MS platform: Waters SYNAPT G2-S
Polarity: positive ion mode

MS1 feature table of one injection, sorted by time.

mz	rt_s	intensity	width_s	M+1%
219.175	381	3.9e2	6	-
193.926	381	2.8e2	13	-
158.091	382	6.0e2	15	-
259.115	382	3.9e2	11	-
312.329	382	2.6e2	4	-
168.950	382	2.5e2	12	-
114.964	382	2.5e2	12	-
142.960	382	4.1e2	15	-
122.053	382	2.2e2	20	-
214.139	383	2.9e2	14	-
154.976	383	2.7e2	4	-
268.912	383	2.4e2	9	-
225.107	383	1.5e2	6	-
108.954	383	1.4e2	15	-
95.967	384	4.4e2	6	-
114.958	384	4.2e2	7	-
214.109	384	3.9e2	13	-
599.413	384	2.7e2	5	-
174.146	384	2.4e2	15	-
183.091	384	1.3e2	9	-
136.925	385	3.9e2	11	-
112.963	385	1.8e2	37	-
314.909	385	1.6e2	12	-
275.078	385	1.4e2	12	-
279.863	385	1.2e2	9	-
137.958	387	6.6e2	10	-
166.955	387	3.1e2	16	-
151.917	387	3.1e2	13	-
93.967	387	2.8e2	12	-
429.249	387	2.7e2	19	-
109.963	387	2.5e2	11	-
236.938	387	2.1e2	16	-
227.124	387	1.9e2	11	-
171.094	388	6.4e2	14	-
209.924	388	3.4e2	11	-
229.102	388	3.2e2	19	-
179.987	388	2.8e2	23	-
137.037	388	2.2e2	15	-
96.965	388	1.0e2	12	-
174.181	389	4.8e2	15	-
409.192	389	4.5e2	5	-
209.977	389	3.5e2	10	-
88.974	389	2.2e2	19	-
239.088	389	2.0e2	10	-
163.034	389	1.6e2	18	-
149.019	392	5.0e2	12	-
257.098	393	5.3e2	9	-
134.937	393	1.9e2	19	-
138.985	393	1.7e2	18	-
218.108	393	1.3e2	12	-
393.159	395	4.4e2	5	-
275.146	395	2.8e2	20	-
217.128	395	1.8e2	13	-
194.001	395	1.6e2	19	-
131.944	396	3.4e2	8	-
126.967	396	2.6e2	8	-
89.065	396	1.4e2	7	-
136.916	396	1.3e2	7	-
143.975	396	1.2e2	10	-
261.130	397	2.9e2	9	-
222.957	398	2.3e2	21	-
313.909	398	2.3e2	12	-
154.973	398	2.2e2	9	-
152.973	398	1.8e2	11	-
272.878	398	1.4e2	17	-
199.147	400	6.4e2	11	-
231.096	400	5.6e2	19	-
161.092	400	4.5e2	8	-
172.973	400	2.7e2	10	-
231.088	400	2.2e2	15	-
126.980	401	3.1e2	8	-
172.127	401	3.0e2	12	-
140.990	401	2.2e2	17	-
174.123	401	2.2e2	29	-
171.093	401	2.1e2	9	-
100.925	401	1.9e2	15	-
177.124	401	1.9e2	9	-
181.928	402	3.5e2	7	-
166.953	402	3.2e2	53	-
139.957	402	1.7e2	19	-
91.047	402	1.6e2	24	-
131.924	405	4.1e2	16	-
156.035	405	2.6e2	9	-
233.098	405	2.1e2	13	-
142.956	405	1.9e2	19	-
193.157	405	1.3e2	14	-
136.071	405	1.2e2	10	-
138.966	406	4.2e2	10	-
460.322	406	3.5e2	7	-
208.941	406	2.3e2	11	-
135.986	406	1.6e2	14	-
111.962	407	5.2e2	6	-
433.292	407	3.9e2	5	-
301.076	407	3.4e2	11	-
268.909	407	2.1e2	30	-
179.061	408	3.2e2	13	-
167.912	408	2.0e2	16	-
289.162	408	1.2e2	12	-
116.970	409	6.1e2	13	-
170.092	409	3.7e2	31	-
